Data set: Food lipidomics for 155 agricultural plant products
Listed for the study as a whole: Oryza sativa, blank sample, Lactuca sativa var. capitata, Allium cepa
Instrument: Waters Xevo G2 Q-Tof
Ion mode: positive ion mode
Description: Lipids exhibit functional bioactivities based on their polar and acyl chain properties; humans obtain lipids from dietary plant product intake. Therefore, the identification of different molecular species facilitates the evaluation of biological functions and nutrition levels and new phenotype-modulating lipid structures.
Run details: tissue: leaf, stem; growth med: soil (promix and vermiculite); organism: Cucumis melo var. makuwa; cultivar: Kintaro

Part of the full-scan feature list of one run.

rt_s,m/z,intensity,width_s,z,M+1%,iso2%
757,171.150,7.3e2,1,-,-,-
757,114.092,7.3e2,4,-,-,-
757,156.137,5.1e2,6,-,-,-
757,207.159,3.9e2,2,-,-,-
757,279.162,4.9e2,2,-,-,-
757,693.459,3.6e2,3,-,-,-
757,427.379,4.1e2,5,-,-,-
757,712.509,3.4e2,3,1,57,-
758,710.464,4.6e2,4,-,-,-
758,692.519,4.5e2,2,-,-,-
758,450.354,4.3e2,2,-,-,-
758,183.150,8.6e2,5,-,-,-
758,170.151,5.0e2,3,-,-,-
758,142.124,5.2e2,4,-,-,-
758,129.099,6.0e2,1,-,-,-
758,170.156,4.3e2,2,-,-,-
758,118.081,3.6e2,2,-,-,-
759,171.144,8.9e2,2,-,-,-
759,693.443,4.0e2,3,-,-,-
759,139.126,3.8e2,4,-,-,-
759,710.453,3.6e2,2,-,-,-
759,871.593,4.2e2,2,-,-,-
759,125.111,4.1e2,3,-,-,-
760,710.494,5.9e2,3,-,-,-
760,689.502,5.8e2,3,-,-,-
760,199.161,5.1e2,1,-,-,-
760,714.509,4.2e2,3,-,-,-
760,713.503,4.1e2,2,-,-,-
761,188.957,7.4e2,4,-,-,-
761,714.520,3.4e2,2,-,-,-
761,718.522,4.0e2,1,-,-,-
761,171.149,3.9e2,2,-,-,-
761,717.437,3.5e2,1,-,-,-
762,190.954,1.0e3,3,-,-,-
762,142.121,4.3e2,2,-,-,-
762,129.104,6.8e2,3,-,-,-
762,690.504,7.1e2,8,-,-,-
763,391.281,8.5e2,5,-,-,-
763,689.502,5.2e2,2,-,-,-
763,118.087,3.8e2,8,-,-,-
763,392.290,3.8e2,3,-,-,-
763,234.054,3.3e2,2,-,-,-
763,693.454,6.4e2,1,-,-,-
763,714.487,6.8e2,2,-,-,-
763,142.125,4.4e2,3,-,-,-
764,128.106,1.2e3,4,-,-,-
764,188.960,8.0e2,3,-,-,-
764,151.119,4.5e2,4,-,-,-
764,156.139,3.6e2,2,-,-,-
764,689.487,5.3e2,6,-,-,-
765,155.111,5.5e2,1,-,-,-
765,129.106,4.5e2,2,-,-,-
765,717.432,4.1e2,1,-,-,-
765,391.292,3.7e2,1,-,-,-
765,689.497,6.1e2,2,-,-,-
765,128.109,8.0e2,6,-,-,-
765,712.482,7.0e2,4,-,-,-
765,693.452,5.4e2,4,-,-,-
766,183.150,6.5e2,5,-,-,-
766,171.131,4.1e2,3,-,-,-
766,114.092,1.0e3,4,-,-,-
766,710.483,6.4e2,4,-,-,-
766,228.193,3.5e2,1,-,-,-
766,188.962,6.4e2,2,-,-,-
766,690.507,9.8e2,6,-,-,-
766,717.448,3.7e2,2,-,-,-
767,190.959,1.0e3,17,-,-,-
767,391.285,6.9e2,3,-,-,-
767,158.154,3.9e2,3,-,-,-
767,157.133,3.6e2,1,-,-,-
767,695.454,3.5e2,4,-,-,-
767,129.104,3.6e2,2,-,-,-
767,691.498,3.5e2,2,-,-,-
767,118.085,3.9e2,2,-,-,-
768,714.473,5.1e2,2,-,-,-
768,198.158,3.6e2,1,-,-,-
768,693.436,7.1e2,2,-,-,-
768,111.093,9.4e2,4,-,-,-
768,217.106,3.5e2,2,-,-,-
768,710.469,7.8e2,3,-,-,-
769,710.481,6.1e2,2,-,-,-
769,671.460,3.9e2,2,-,-,-
770,171.149,1.0e3,3,-,-,-
770,513.840,7.9e2,1,-,-,-
770,234.053,6.7e2,2,-,-,-
770,527.870,5.5e2,2,-,-,-
770,158.153,3.4e2,2,-,-,-
771,188.961,7.9e2,3,-,-,-
771,689.494,8.8e2,8,-,-,-
771,712.489,7.2e2,5,-,-,-
771,498.838,3.9e2,1,-,-,-
771,147.932,1.1e3,16,-,-,-
772,527.857,8.5e2,3,-,-,-
772,541.867,8.2e2,2,-,-,-
772,151.124,4.8e2,2,-,-,-
772,142.125,4.6e2,1,-,-,-
772,481.831,3.6e2,2,-,-,-
772,188.958,1.1e3,6,-,-,-
772,171.151,4.3e2,5,-,-,-
773,690.509,8.1e2,3,-,-,-
